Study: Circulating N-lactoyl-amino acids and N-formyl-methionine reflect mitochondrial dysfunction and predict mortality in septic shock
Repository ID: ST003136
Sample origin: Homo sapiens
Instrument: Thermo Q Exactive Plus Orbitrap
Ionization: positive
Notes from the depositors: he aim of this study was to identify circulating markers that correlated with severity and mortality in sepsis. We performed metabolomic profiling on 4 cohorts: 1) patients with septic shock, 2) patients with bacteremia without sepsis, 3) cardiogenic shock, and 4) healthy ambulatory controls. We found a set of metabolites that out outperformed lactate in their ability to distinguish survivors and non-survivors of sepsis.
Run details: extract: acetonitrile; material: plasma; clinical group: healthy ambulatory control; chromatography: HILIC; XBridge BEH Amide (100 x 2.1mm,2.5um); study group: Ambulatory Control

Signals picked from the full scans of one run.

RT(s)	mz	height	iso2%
89	864.618	2.9e5	-
89	198.128	2.6e5	-
89	87.397	2.2e5	-
89	330.264	1.8e5	-
89	92.507	1.6e5	-
90	92.731	5.5e5	-
90	89.615	5.3e5	-
90	86.949	4.7e5	-
90	88.288	4.6e5	-
90	363.216	3.9e5	-
90	840.620	3.5e5	-
90	764.558	3.3e5	-
90	774.542	3.3e5	-
90	848.652	3.2e5	-
90	325.248	2.7e5	-
90	846.636	2.5e5	-
90	85.173	2.4e5	-
90	850.668	2.4e5	-
90	88.399	2.3e5	-
90	778.573	2.0e5	-
90	874.666	1.6e5	-
90	876.682	1.6e5	-
90	201.639	1.2e5	-
90	154.122	1.2e5	-
90	872.651	1.1e5	-
90	90.954	1.1e5	-
90	92.955	9.2e4	-
92	90.176	7.5e5	-
92	792.552	6.8e5	-
92	750.543	6.8e5	-
92	86.726	6.7e5	-
92	89.952	6.4e5	-
92	748.526	5.0e5	-
92	752.559	4.8e5	-
92	778.537	4.1e5	-
92	776.559	3.7e5	-
92	84.506	2.2e5	-
92	195.639	1.7e5	-
92	88.507	1.5e5	-
92	86.095	1.3e5	-
93	125.000	7.8e5	-
93	754.538	6.4e5	-
93	137.071	5.9e5	-
93	770.567	5.7e5	-
93	724.526	4.9e5	-
93	84.060	4.1e5	-
93	90.289	2.3e5	-
93	85.841	2.0e5	-
93	87.621	2.0e5	-
93	140.010	1.5e5	-
93	82.506	8.0e4	-
94	189.639	4.0e5	-
94	718.573	3.6e5	-
94	740.523	3.3e5	-
94	84.730	3.1e5	-
94	764.522	2.9e5	-
94	742.537	2.8e5	-
94	191.081	2.6e5	-
94	765.526	2.4e5	-
94	842.635	2.4e5	-
94	81.393	2.3e5	-
94	431.315	2.2e5	-
94	878.697	1.6e5	-
94	716.558	1.5e5	-
94	189.890	1.5e5	-
94	796.525	1.4e5	-
94	82.726	1.2e5	-
94	116.107	8.3e4	-
95	706.537	8.5e5	-
95	130.065	8.5e5	-
95	135.101	6.4e5	-
95	175.086	6.3e5	-
95	716.522	3.0e5	-
95	718.538	2.0e5	-
95	211.144	2.0e5	-
95	111.117	1.7e5	-
95	81.617	1.2e5	-
95	158.060	1.2e5	-
95	92.037	1.1e5	-
96	422.100	8.2e5	-
96	816.621	7.1e5	-
96	195.088	4.5e5	-
96	774.562	3.9e5	-
96	329.232	3.9e5	-
96	720.553	2.7e5	-
96	720.588	2.5e5	-
96	143.107	2.0e5	-
96	90.091	1.9e5	-
96	203.081	1.8e5	-
96	300.134	1.5e5	-
97	372.311	8.5e5	-
97	727.574	8.1e5	-
97	98.984	7.7e5	-
97	125.000	7.7e5	-
97	627.535	5.6e5	-
97	809.649	5.4e5	-
97	904.589	5.2e5	-
97	506.360	4.6e5	-
97	552.403	4.4e5	-
97	717.589	4.2e5	-
97	256.300	4.2e5	-
97	799.667	3.5e5	-
97	78.285	3.5e5	-
97	86.096	3.3e5	-
97	783.634	3.0e5	-
97	184.067	2.7e5	-
97	494.360	2.3e5	-
97	818.638	2.3e5	-
97	590.453	2.1e5	-
97	593.473	1.9e5	-
97	844.654	1.7e5	-
97	167.106	1.6e5	-
97	166.026	1.2e5	-
97	283.107	8.9e4	-
97	781.618	5.7e4	-
99	572.371	7.2e5	-
99	538.386	5.0e5	-
99	285.123	3.3e5	-
99	564.438	3.0e5	-
99	562.327	2.0e5	-
99	125.071	1.9e5	-
99	104.105	1.8e5	-
100	548.371	7.9e5	-
100	582.423	4.2e5	-
100	358.295	3.9e5	-
100	466.329	2.9e5	-
100	566.321	2.9e5	-
100	536.371	2.4e5	-
100	602.392	1.8e5	-
100	536.407	1.7e5	-
100	391.284	1.7e5	-
100	464.313	1.6e5	-
101	368.279	7.4e5	-
101	580.409	3.7e5	-
101	560.311	1.1e5	-
102	356.279	4.7e5	-
102	124.083	4.7e5	-
102	478.330	3.7e5	-
102	86.096	3.6e5	-
102	438.297	3.0e5	-
102	504.307	3.0e5	-
102	504.346	2.6e5	-
102	302.214	2.5e5	-
102	528.309	2.5e5	-
102	130.082	2.3e5	-
102	366.263	1.9e5	-
102	130.586	1.5e5	-
102	780.455	1.5e5	-
102	124.333	1.5e5	-
102	166.062	1.2e5	-
102	127.030	1.1e5	-
102	271.242	1.1e5	-
102	71.073	1.1e5	-
102	205.086	7.7e4	-
102	152.070	6.7e4	-
103	578.392	8.3e5	-
103	110.183	1.9e5	-
103	997.625	1.7e5	-
103	989.655	1.6e5	-
103	71.072	9.6e4	-
104	500.276	1.8e5	-
104	973.623	1.1e5	-
106	80.049	8.0e5	-
106	330.263	2.4e5	-
106	340.248	1.8e5	-
106	136.076	5.0e4	-
107	476.276	2.7e5	-
107	490.291	9.8e4	-
107	840.621	9.5e4	-
107	452.277	7.8e4	-
107	845.657	7.0e4	-
107	824.651	6.4e4	-
107	132.102	5.8e4	-
107	217.107	5.6e4	-
107	822.635	5.3e4	-
107	284.115	4.5e4	-
107	743.576	4.2e4	-
107	879.702	3.9e4	-
108	702.562	7.2e5	-
108	216.069	3.8e5	-
108	195.113	1.9e5	-
108	540.365	1.4e5	-
108	787.663	1.2e5	-
108	758.624	1.2e5	-
108	817.624	1.1e5	-
108	157.076	1.0e5	-
108	627.534	1.0e5	-
108	874.784	9.9e4	-
108	690.562	9.2e4	-
108	727.573	8.9e4	-
108	792.589	8.8e4	-
108	191.081	8.7e4	-
108	84.619	8.2e4	-
108	412.305	8.0e4	-
108	154.086	7.8e4	-
108	316.118	7.3e4	-
108	153.078	6.5e4	-
108	77.949	6.4e4	-
108	837.617	6.4e4	-
108	820.618	6.4e4	-
108	429.376	6.3e4	-
108	132.044	6.2e4	-
108	796.583	6.1e4	-
108	842.636	5.9e4	-
108	422.326	5.5e4	-
108	706.585	5.0e4	-
108	90.065	4.5e4	-
108	876.682	4.5e4	-
108	167.107	4.4e4	-
108	877.803	4.2e4	-
108	148.039	3.2e4	-
108	850.666	3.2e4	-
109	400.342	7.7e5	-
109	675.543	5.3e5	-
109	144.102	4.1e5	-
109	102.091	3.9e5	-
109	424.342	3.5e5	-
109	336.063	3.3e5	28
109	145.076	1.3e5	-
109	175.034	1.1e5	-
109	97.040	9.3e4	-
109	725.556	9.1e4	-
109	138.055	7.6e4	-
109	176.090	6.9e4	-
109	674.530	5.6e4	-
109	110.060	4.5e4	-
109	141.102	4.0e4	-
109	109.101	3.6e4	-
109	95.085	3.4e4	-
109	464.282	3.4e4	-
109	108.044	2.9e4	-
109	801.679	2.9e4	-
110	218.092	6.4e5	-
110	173.071	1.8e5	-
110	394.295	7.9e4	-
110	386.326	6.3e4	-
110	868.652	4.2e4	-
110	517.331	4.1e4	-
110	85.028	4.0e4	-
110	138.074	3.5e4	-
110	369.351	3.5e4	-
110	172.133	3.4e4	-
110	182.081	3.3e4	-
112	370.295	6.9e5	-
112	582.245	1.2e5	-
112	130.086	8.9e4	-
112	396.311	6.5e4	-
112	819.640	5.9e4	-
112	330.246	5.5e4	-
112	373.314	4.8e4	-
112	155.107	4.7e4	-
112	848.767	3.9e4	-
112	155.070	3.4e4	-
113	192.159	1.4e5	-
113	804.551	5.0e4	-
113	585.261	4.8e4	-
113	392.278	4.6e4	-
113	187.144	4.6e4	-
113	283.108	4.0e4	-
113	804.454	3.8e4	-
113	213.098	3.5e4	-
113	115.087	3.4e4	-
113	138.091	3.4e4	-
113	81.070	3.2e4	-
114	512.334	2.5e5	-
114	481.347	2.1e5	-
114	562.327	1.3e5	-
114	590.321	1.2e5	-
114	552.402	6.2e4	-
114	346.009	4.4e4	-
114	186.058	4.3e4	-
114	170.071	3.7e4	-
114	141.066	3.6e4	-
114	172.152	3.4e4	-
114	846.666	3.3e4	-
114	388.254	3.2e4	-
115	118.086	5.6e5	-
115	566.321	2.5e5	-
115	144.982	6.3e4	-
115	507.364	5.2e4	-
115	286.127	4.6e4	-
115	604.407	3.7e4	-
115	175.090	2.6e4	-
116	178.089	9.2e4	-
116	626.391	4.6e4	-
116	135.080	4.4e4	-
116	600.281	3.4e4	-
116	147.055	3.1e4	-
118	195.123	2.4e5	-
118	142.086	8.6e4	-
118	161.018	6.0e4	-
118	115.050	4.5e4	-
118	563.329	4.4e4	-
118	184.169	3.3e4	-
119	88.076	3.9e5	-
119	560.311	1.6e5	-
119	602.392	1.5e5	-
119	188.176	1.3e5	-
119	239.149	1.3e5	-
119	567.323	8.4e4	-
119	582.295	7.4e4	-
119	199.180	7.3e4	-
119	337.142	6.5e4	-
119	87.398	5.6e4	-
119	165.066	5.6e4	-
119	875.788	5.3e4	-
119	113.071	4.9e4	-
119	409.152	4.4e4	-
119	149.071	4.4e4	-
119	206.067	4.3e4	-
119	591.323	3.9e4	-
119	227.175	3.7e4	-
119	568.409	2.8e4	-
119	101.034	2.8e4	-
120	581.410	1.4e5	-
120	414.336	8.9e4	-
120	300.200	6.3e4	-
120	298.097	5.1e4	-
120	153.091	4.0e4	-
120	256.175	3.9e4	-
120	524.318	3.6e4	-
120	344.228	3.5e4	-
120	166.086	3.5e4	-
120	126.055	3.4e4	-
120	120.056	3.0e4	-
121	118.086	6.5e5	-
121	86.096	2.7e5	-
121	133.101	4.1e4	-
121	134.117	3.4e4	-
121	84.081	3.3e4	-
121	211.144	2.8e4	-
122	126.091	4.3e5	-
122	118.123	2.6e5	-
122	243.181	2.4e5	-
122	151.096	1.6e5	-
122	207.110	1.6e5	-
122	79.021	7.4e4	-
122	544.295	6.7e4	-
122	168.123	4.9e4	-
122	88.021	4.7e4	-
122	905.593	4.1e4	-
122	112.050	3.6e4	-
122	887.562	3.5e4	-
122	76.076	3.3e4	-
124	223.084	4.9e4	-
124	409.134	3.9e4	-
124	392.288	3.4e4	-
124	213.159	3.2e4	-
124	132.102	3.0e4	-
125	627.534	7.8e4	-
125	143.118	7.4e4	-
125	804.454	5.9e4	-
125	151.061	5.2e4	-
125	202.143	2.8e4	-
126	904.590	9.2e4	-
126	496.710	6.6e4	-
126	199.107	4.1e4	-
126	238.063	4.0e4	-
126	195.088	3.6e4	-
126	139.075	3.3e4	-
126	783.633	3.1e4	-
126	178.122	3.0e4	-
127	86.096	3.1e5	-
127	125.000	2.8e5	-
127	212.118	2.0e5	-
127	125.107	1.6e5	-
127	407.136	9.2e4	-
127	760.639	5.6e4	-
127	228.232	5.6e4	-
127	97.076	4.6e4	-
127	781.457	4.4e4	-
127	217.107	3.9e4	-
127	200.128	3.7e4	-
127	179.063	3.5e4	-
127	87.398	3.5e4	-
127	172.097	3.3e4	-
127	109.101	3.3e4	-
127	478.196	2.9e4	-
127	156.077	2.7e4	-
128	114.091	4.6e5	-
128	100.076	3.3e5	-
128	520.308	2.7e5	-
128	72.081	2.3e5	-
128	226.180	2.0e5	-
128	104.070	1.8e5	-
128	244.190	1.7e5	-
128	502.329	1.2e5	-
128	658.286	1.1e5	-
128	520.287	1.1e5	-
128	98.060	8.0e4	-
128	876.797	6.8e4	-
128	497.294	5.8e4	-
128	410.100	5.8e4	-
128	173.128	5.2e4	-
128	186.125	5.1e4	-
128	380.089	4.9e4	-
128	251.127	4.6e4	-
128	331.267	4.4e4	-
128	126.895	3.7e4	-
128	500.320	3.2e4	-
